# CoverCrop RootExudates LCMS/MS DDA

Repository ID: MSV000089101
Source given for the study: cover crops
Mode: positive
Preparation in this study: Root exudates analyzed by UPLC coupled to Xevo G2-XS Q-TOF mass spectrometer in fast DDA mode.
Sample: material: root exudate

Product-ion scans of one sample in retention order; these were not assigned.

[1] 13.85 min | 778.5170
Peak m/z	778.5185	551.5126	552.5184	69.0317	477.3301	551.4924	607.3825	365.8959	774.4306	210.1548	536.4390	551.4123	433.3430	758.0367	522.4238	610.3203	673.7844	505.3517	567.6996	584.3812	739.4602	716.6088
Relative intensity	100	15	12	8	8	7	5	5	5	4	3	3	3	3	3	3	3	3	3	3	3	3

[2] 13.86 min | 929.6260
Peak m/z	929.6241	422.3703	773.4509	681.4100	115.0742	683.4916	719.4669	215.1622	216.1363	186.1196	848.9525	524.3584	850.5617	124.0791	709.4763	844.9650	378.2236	587.3437	777.4777	520.3602	811.5283	859.5860
Relative intensity	100	4	4	3	3	3	3	3	3	3	3	2	2	2	2	2	2	2	2	2	2	2

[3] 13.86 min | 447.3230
Peak m/z	149.0197	149.0271	343.0261	223.0672	225.0806	326.9807	287.2773	341.0236	159.0096	397.3773	150.0322	316.3061	342.9988	364.9178	147.0656	203.1843	225.0604	296.1527	342.9861
Relative intensity	100	37	11	8	6	5	5	5	4	4	4	4	4	4	3	3	3	3	3

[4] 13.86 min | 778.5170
Peak m/z	778.5192	287.1925	210.1444	537.4346	412.2016	523.4156	224.1694	551.4964	610.3625	366.1069	693.5883	215.1411	329.6695	507.4525	666.4104	741.5496	275.1820	321.2718	475.2955	552.4960	298.2035	455.3328
Relative intensity	100	8	7	6	6	5	5	5	5	5	5	5	4	4	4	4	3	3	3	3	3	3

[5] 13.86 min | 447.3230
Peak m/z	149.0239	150.0314	343.0232	337.1808	67.0424	342.0293	123.1198	210.0420	343.0094	430.2119	207.0356	341.0207	349.1608	151.1461	206.1092
Relative intensity	100	24	12	7	7	6	6	6	6	6	5	4	4	4	4

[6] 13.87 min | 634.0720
Peak m/z	117.0631	561.3691	272.2064	293.1804	161.1406	133.0858	239.1509	117.0934	625.1212	375.2620	509.9267	100.1129	170.0989	327.2760	201.1132	533.4694	549.4496	582.9670	607.3771
Relative intensity	100	95	82	74	72	67	67	56	54	51	51	49	49	49	46	46	46	46	46

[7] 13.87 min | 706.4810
Peak m/z	308.3027	663.4575	455.3995	209.0817	605.5157	607.3996	661.3915	670.4551	323.3055	445.1855	111.0823	167.1198	663.3730	454.4305	607.3802	660.3997	298.2408	551.3121	664.4644
Relative intensity	100	80	65	61	55	51	47	47	45	45	43	41	41	39	39	39	35	35	35

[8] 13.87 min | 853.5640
Peak m/z	853.5665	567.4482	449.1539	812.4568	472.3603	266.1884	141.0954	668.1155	422.1750	837.5265	737.5931
Relative intensity	100	11	7	6	5	5	4	4	4	4	3

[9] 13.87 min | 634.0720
Peak m/z	634.0771	616.1019	340.6618	593.0698	289.0545	366.3084	299.2628	528.4830	111.1117	479.3674	117.1598	476.3353	310.3175	617.6120
Relative intensity	100	14	9	8	6	6	5	5	5	5	5	5	5	5

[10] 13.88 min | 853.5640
Peak m/z	853.5594	466.3634	575.3998	117.0897	250.2708	730.9916	808.5318	629.4807	821.7513	273.2202	417.3060	771.3969	810.6342	467.2561	687.3593	780.6870	817.5916	190.1520	825.5811	837.4988
Relative intensity	100	7	7	7	7	6	6	6	6	6	5	5	5	5	5	5	5	4	4	4

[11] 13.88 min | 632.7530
Peak m/z	438.2879	612.4415	299.2003	181.9551	448.2970	81.0747	115.0791	430.3913	624.4193	419.2247	117.0923	157.0979	379.1798	437.2827	592.4217	505.3366	532.9159	563.3869	621.3977	290.2242	563.3614
Relative intensity	100	33	28	25	25	23	22	22	22	19	18	17	16	16	16	15	15	15	15	14	14

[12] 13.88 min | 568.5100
Peak m/z	550.5250	551.5170	266.2874	550.5052	83.0916	306.3259	551.5530	324.3321	139.1487	95.0919	244.2328	301.0931	440.1845	193.1983	532.5025	532.5176	267.2805	289.2837	551.4657	324.3199	342.6911	131.0629
Relative intensity	100	32	17	16	12	11	9	7	7	7	7	6	6	6	5	5	4	4	4	4	4	4

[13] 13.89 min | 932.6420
Peak m/z	932.6307	165.1219	732.5583	897.7917	761.6583	459.3207	617.5309	925.6197	550.2961	577.3361	764.6902	239.1489	657.0385
Relative intensity	100	15	15	14	8	8	8	7	7	7	6	6	6

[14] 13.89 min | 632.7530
Peak m/z	129.1020	586.4694	553.8781	524.8361	612.9019	206.1425	241.0709	331.2186	329.1972	563.3825	588.4183	621.4236	437.8007	264.2072	322.2518	492.2736	301.2022	138.1431	186.1306	619.3812	383.2787	417.4796
Relative intensity	100	84	65	57	52	48	48	48	44	43	41	41	40	38	38	37	35	33	33	33	32	32

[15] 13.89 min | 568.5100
Peak m/z	550.5161	551.5297	244.2251	560.8055	551.5494	124.0889	551.5098	266.2913	133.0865	327.2163	145.1022	550.8049	96.0913	306.3331	324.3217	95.0888	306.3171	532.5093	565.1997	239.2399	245.2352	568.5087
Relative intensity	100	17	12	10	8	7	7	7	7	7	6	6	6	6	6	5	5	5	5	5	5	5

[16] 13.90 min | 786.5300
Peak m/z	786.5292	470.8123	339.2249	621.4136	675.5406	629.3832	341.3848	505.2715	528.0010	581.5475	670.4428	211.0992	704.9576	101.0625	295.2136	558.5012	144.0721	401.2455	483.3686	737.4820
Relative intensity	100	16	8	8	7	7	6	6	5	5	5	5	5	5	5	4	4	4	4	4

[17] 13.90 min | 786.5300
Peak m/z	786.5377	701.4580	769.7364	117.0991	154.1842	627.6174	207.1033	421.3719	558.6347	701.4244	529.2817	133.0815	161.1247	290.7076	702.4444	324.1558	421.3421	341.2932
Relative intensity	100	13	12	10	8	7	7	6	6	6	5	5	5	5	5	4	4	4

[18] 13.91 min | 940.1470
Peak m/z	940.1440	511.1781	877.0008	559.4092	890.1180	644.7951	687.3649	369.7483	716.0702	173.1513	381.1398	270.2372	518.1232	911.6760	697.3074	756.8054	279.0966	454.3046	476.2793	559.5438	534.3411	789.9643
Relative intensity	100	6	5	4	4	3	3	2	2	2	2	2	2	2	2	2	2	2	2	2	2	2

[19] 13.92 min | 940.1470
Peak m/z	940.1378	117.0943	818.6234	385.2951	279.0968	937.8599	635.5330	701.4537	894.6913	175.1335	204.1459	456.3800	657.7027	750.5445
Relative intensity	100	7	4	4	3	2	2	2	2	2	2	2	2	2

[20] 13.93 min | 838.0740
Peak m/z	838.0724	716.9778	609.3057	102.1308	438.7856	523.4742	427.3267	538.4996	781.4268	367.2792	525.2151	820.5432	285.2811	352.2668	803.6755	656.0563	751.2360	752.9794
Relative intensity	100	10	9	7	6	5	5	5	4	4	4	4	4	4	4	3	3	3

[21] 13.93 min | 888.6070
Peak m/z	888.6130	564.2838	655.4051	886.7258	325.2386	616.3823	355.0714	356.7678	514.3198	548.4630	609.7485	737.1920	860.5598	608.7090	789.2822
Relative intensity	100	8	5	5	5	5	4	4	4	4	4	4	4	3	3

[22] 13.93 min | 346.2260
Peak m/z	158.0503	166.0987	185.0158	328.1686	306.0397	174.0468	303.1861	197.0820	320.0249
Relative intensity	100	63	63	63	46	43	43	41	41

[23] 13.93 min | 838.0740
Peak m/z	543.3008	686.4907	777.6904	549.2136	549.3598	722.4619	793.6665	580.7657	224.1728	239.1812	648.9517	769.5886	419.2462	621.4111	710.0170
Relative intensity	100	82	82	74	66	63	61	55	53	53	53	53	47	47	47

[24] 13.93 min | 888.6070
Peak m/z	888.6027	71.0516	305.2537	117.0899	429.0901	861.5818	415.2682	104.0753	274.1972	323.1675	678.4492	210.1490	250.1429
Relative intensity	100	12	9	9	9	7	6	5	5	5	5	5	5

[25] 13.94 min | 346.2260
Peak m/z	261.0471	300.0850	162.0333	201.0454
Relative intensity	100	96	92	76

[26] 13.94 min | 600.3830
Peak m/z	373.2429	560.4554	376.2105	415.2645	177.1066	516.4361	89.0597	465.4559	517.5483	540.4318	555.3483	133.0928	364.1429	555.4577
Relative intensity	100	59	45	43	36	36	34	34	34	34	34	31	31	31

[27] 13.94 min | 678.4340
Peak m/z	678.4435	265.1121	621.4345	525.2849	405.3436	605.3931	623.7231	283.1779	186.1171	119.9605	462.3430	456.1338	529.9311	579.3008
Relative intensity	100	9	8	7	6	6	5	5	5	4	4	4	4	4

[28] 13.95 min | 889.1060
Peak m/z	889.1038	886.9754	641.1229	578.5132	743.9945	317.1035	501.7636	742.8702	524.4814	694.1063	287.1940	806.9553	848.9597	835.8574	365.0363
Relative intensity	100	18	17	13	11	8	8	7	6	6	6	5	5	5	5

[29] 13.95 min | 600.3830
Peak m/z	582.6235	372.2479	415.2528	582.4746	117.0910	527.3573	403.2753	89.0650	134.0823	250.2201	89.0604	321.2674	133.0921	537.3641	207.0616	282.2662	131.0746	185.1474	401.2853	133.0834	137.1309
Relative intensity	100	88	54	37	34	34	32	29	29	29	29	27	26	26	24	24	23	23	23	22	22

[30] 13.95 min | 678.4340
Peak m/z	393.0777	280.1959	307.2158	663.3959	433.3441	616.5653	478.3118	115.0720	606.5148	291.2003	495.4019	620.9935	661.5906	568.9255	309.2923
Relative intensity	100	73	58	55	43	43	42	38	38	37	33	33	33	32	30

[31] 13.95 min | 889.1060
Peak m/z	889.1093	647.3607	870.9083	722.8079	470.2535	849.9373	133.0873	830.9098	325.2090	571.4385	780.9199
Relative intensity	100	10	9	8	7	5	5	5	4	4	4

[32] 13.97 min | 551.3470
Peak m/z	253.1446	549.6985	521.2380	287.2723	475.7715	305.0945	135.0809	268.2776	533.4361	423.3674	546.7991
Relative intensity	100	94	84	78	75	72	63	63	63	56	56

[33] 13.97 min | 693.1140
Peak m/z	693.1107	593.3404	649.3814	253.0460	496.3366	580.9658	395.4042	101.1000	107.0660	594.3388	634.1328	581.2932	363.7226	477.2971
Relative intensity	100	26	25	14	14	14	11	10	10	10	8	8	8	7

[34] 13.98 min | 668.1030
Peak m/z	668.1083	265.1940	505.3425	634.4993	450.4297	507.1292	279.1971	633.5557	187.1489	497.3435	124.0754
Relative intensity	100	11	9	9	8	8	7	6	6	6	5

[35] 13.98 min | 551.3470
Peak m/z	383.1393	211.2083	301.2179	319.2289	367.1821	296.3031	336.2144	483.3836
Relative intensity	100	81	81	70	65	59	49	49

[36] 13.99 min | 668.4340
Peak m/z	668.4427	379.2383	275.2725	291.2159	380.7426	327.2556	166.1304	323.0370	313.1689	519.0045	640.4460
Relative intensity	100	5	5	4	4	4	4	4	4	4	4

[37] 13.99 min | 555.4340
Peak m/z	299.1519	131.0731	221.1366	251.2029	371.2373	177.1142	457.2230	109.1027	111.1150	89.0597	279.0880	325.2839	89.0646	133.0834
Relative intensity	100	70	55	47	47	45	41	32	32	30	30	29	27	27

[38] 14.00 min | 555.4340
Peak m/z	283.1734	310.1320	371.2346	391.3173	279.0925	89.0601	272.2699	133.0885	177.1107	221.1393	307.9527	253.0204	265.1573	295.1682	353.2468	537.9719	447.3057	477.1928	209.1993	329.2065	509.4069	240.1127
Relative intensity	100	69	65	61	60	58	53	45	44	42	42	40	40	39	39	39	35	35	32	32	32	29

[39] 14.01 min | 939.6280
Peak m/z	57.0678	81.0359	680.9656	740.5256	897.3242	309.2802	746.9501
Relative intensity	100	82	62	59	56	53	53

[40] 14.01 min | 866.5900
Peak m/z	866.5967	811.5464	821.5195	641.3527	482.2670	816.5255	111.1194	489.7098	622.5659	499.2755	794.5526	109.1026	803.5933
Relative intensity	100	10	6	5	5	5	4	4	4	4	3	3	3

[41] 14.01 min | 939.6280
Peak m/z	939.6290	898.9559	910.6273	740.5073	922.5048	618.5078	856.4941	279.1489	603.4601	830.3102
Relative intensity	100	9	4	4	3	3	3	3	3	3

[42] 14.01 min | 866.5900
Peak m/z	866.5871	610.4088	815.7883	826.9688	593.5336	597.4354	852.5630	614.4550	690.9848	182.1216	648.4432	846.0028	603.6111
Relative intensity	100	8	7	7	6	5	5	5	4	4	4	4	4

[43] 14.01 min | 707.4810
Peak m/z	707.4916	607.3773	551.3274	663.4628	663.4384	292.2227	550.4514	143.0273	607.4017	607.4272	689.6614	549.3587	139.0073	199.2132	420.2033	90.0616	90.1094	154.9435	231.1425	266.0731	277.2549	554.3696
Relative intensity	100	48	41	36	33	31	29	27	27	25	23	22	21	17	17	17	17	16	16	16	16	16

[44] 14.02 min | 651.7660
Peak m/z	213.1569	226.1102	500.3771	314.2037	400.8704	446.7867	485.3132	506.3312	634.6492	98.0742	598.5765	171.1070	523.6992	554.3617	590.5508	159.0394	503.3166	607.5615	252.1986	447.0020	481.1278	563.3646
Relative intensity	100	87	79	74	71	68	68	68	66	61	61	58	55	55	55	53	53	50	47	47	47	47

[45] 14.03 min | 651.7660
Peak m/z	445.8953	269.2947	620.4145	274.1851	271.2090	175.0757	272.1762	269.2550	573.7625	612.3995	227.2013	447.3018	115.0575	524.3300	173.1365	269.1114	323.2604	468.3066	525.8426	640.4061	194.1470	499.3819
Relative intensity	100	41	40	25	23	22	22	21	21	21	20	20	19	18	17	17	17	17	17	17	16	15

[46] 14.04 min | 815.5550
Peak m/z	815.5582	508.5672	89.0763	631.6859	691.6113	550.3630	630.4467	157.1247	605.4233	647.5425
Relative intensity	100	1	1	1	1	1	1	1	1	1

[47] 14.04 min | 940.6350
Peak m/z	885.9492	457.2759	267.1711	706.4796	493.7030	759.6223	746.4772	866.5936	799.5193
Relative intensity	100	55	40	40	38	38	36	36	33

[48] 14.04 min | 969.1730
Peak m/z	969.1637	738.4317	736.8115	928.9709	779.6518	951.5098	512.4336	811.6960	103.0762	821.8851	886.9354	117.0874
Relative intensity	100	4	4	4	4	4	3	3	3	3	3	3

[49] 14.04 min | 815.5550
Peak m/z	815.5610	504.3236	531.4328	145.1234	233.1699	421.3091	586.4578	661.9229	796.7386	799.8592	478.2364	421.1235	659.0248	707.2246
Relative intensity	100	1	1	1	1	1	1	1	1	1	1	1	1	1

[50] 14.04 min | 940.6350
Peak m/z	940.6405	663.4738	442.2979	845.7019	267.0756	101.1143	922.7311	609.1718	685.4810	877.6768	399.7661	741.5336	782.5916	881.7150
Relative intensity	100	11	8	8	7	7	7	6	6	6	6	6	6	6

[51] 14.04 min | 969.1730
Peak m/z	969.1648	806.7750	847.5720	683.8460	908.7798	954.9831	661.9398	524.8110	557.3736	938.6323	824.4506	927.9897	933.7640	934.7147
Relative intensity	100	18	7	6	6	6	5	5	5	5	4	4	4	4

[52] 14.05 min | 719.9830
Peak m/z	719.9908	121.0988	397.2404	141.1677	688.5237	191.1777	601.4966	676.3356	155.1040	186.1180	602.4848	472.0266	577.4584	266.1699	389.3810
Relative intensity	100	3	3	3	3	2	2	2	2	2	2	2	2	2	2

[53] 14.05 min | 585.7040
Peak m/z	568.3848	361.9874	446.3651	499.3829	221.1364	447.2730	545.3008
Relative intensity	100	86	86	69	62	62	62

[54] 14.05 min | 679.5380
Peak m/z	679.5430	159.1083	150.1381	238.1804	139.9131	453.4093	545.4382	402.1270	580.5107	666.7462	174.1158	269.1535	638.4743	133.0896	177.1129	207.1041	429.2786	508.4696	101.0705	131.1065
Relative intensity	100	9	8	8	7	7	7	6	6	6	6	6	6	5	5	5	5	5	5	5

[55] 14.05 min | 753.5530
Peak m/z	753.5521	59.0535	426.2682	735.5281	603.5904	743.5140	712.4811	708.5746	553.5054	521.8528	593.5229	599.4744	397.3164	634.1014	648.6581	201.1106	361.2586	492.1773	541.3417	586.4092	295.1805	663.5272
Relative intensity	100	10	6	5	4	4	4	3	3	3	3	3	3	3	3	3	3	3	3	3	3	3

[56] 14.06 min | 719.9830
Peak m/z	719.9834	566.9185	624.8427	363.2317	637.4966	702.5637	99.0828	157.1280	698.4507	621.4174	231.1954	341.9258	505.3007	595.9564	320.2943	393.2657	415.3252	432.2631	690.0059	267.2269	443.4719	482.3403
Relative intensity	100	9	9	7	7	7	6	6	6	6	6	6	6	6	5	5	5	5	5	5	5	5

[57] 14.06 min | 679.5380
Peak m/z	679.5343	81.0332	313.2808	412.3774	661.6166	101.0974	663.5563	632.3345	397.2350	436.2724	527.2651	622.4219	400.9900
Relative intensity	100	8	8	6	6	6	6	5	5	5	5	5	5

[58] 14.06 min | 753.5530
Peak m/z	753.5508	330.2264	228.2072	691.4720	227.2051	484.8053	646.9576	210.1189	215.1408	341.2395	509.3214	747.4910	368.1924	513.3117	688.5718	107.9637	360.2568	516.3354	560.3674	682.1035
Relative intensity	100	33	8	7	7	6	6	6	6	6	6	6	5	5	5	5	5	5	5	5

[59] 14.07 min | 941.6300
Peak m/z	941.6172	732.1219	435.3168	761.8030	537.3924	755.7124	635.5144	812.3056	824.3958	649.4138	780.5474	334.2864	849.6131
Relative intensity	100	3	3	2	2	2	2	2	2	2	2	2	2

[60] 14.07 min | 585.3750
Peak m/z	479.9765	425.1575	133.0835	519.1690	89.0543	155.0657	545.3694	268.2368	557.3395
Relative intensity	100	89	82	74	70	70	70	67	67

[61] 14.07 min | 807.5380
Peak m/z	807.5266	570.7191	788.0106	235.2015	797.0125	680.4698	172.1028	323.3028	569.8629	771.7997	799.5987	678.4418	629.9487	369.3697	638.5521	672.9293
Relative intensity	100	14	9	9	9	7	6	6	5	5	5	5	5	5	5	5

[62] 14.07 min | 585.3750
Peak m/z	91.0535	307.1836	482.4707	384.2663	280.9698	425.2215	568.4885	264.2768	133.0826	373.2332	473.2825
Relative intensity	100	90	90	87	80	80	73	67	63	60	60

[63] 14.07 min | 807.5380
Peak m/z	807.5372	780.8788	724.9551	173.1172	193.1507	186.1239	466.4041	101.0604	771.6932	113.1345	226.2639	506.8058	793.4966	456.2779	168.1140	479.2645	653.3788	101.1157	217.1506	391.3212	421.2425
Relative intensity	100	7	6	5	4	4	4	4	4	3	3	3	3	3	3	3	3	3	3	3	3
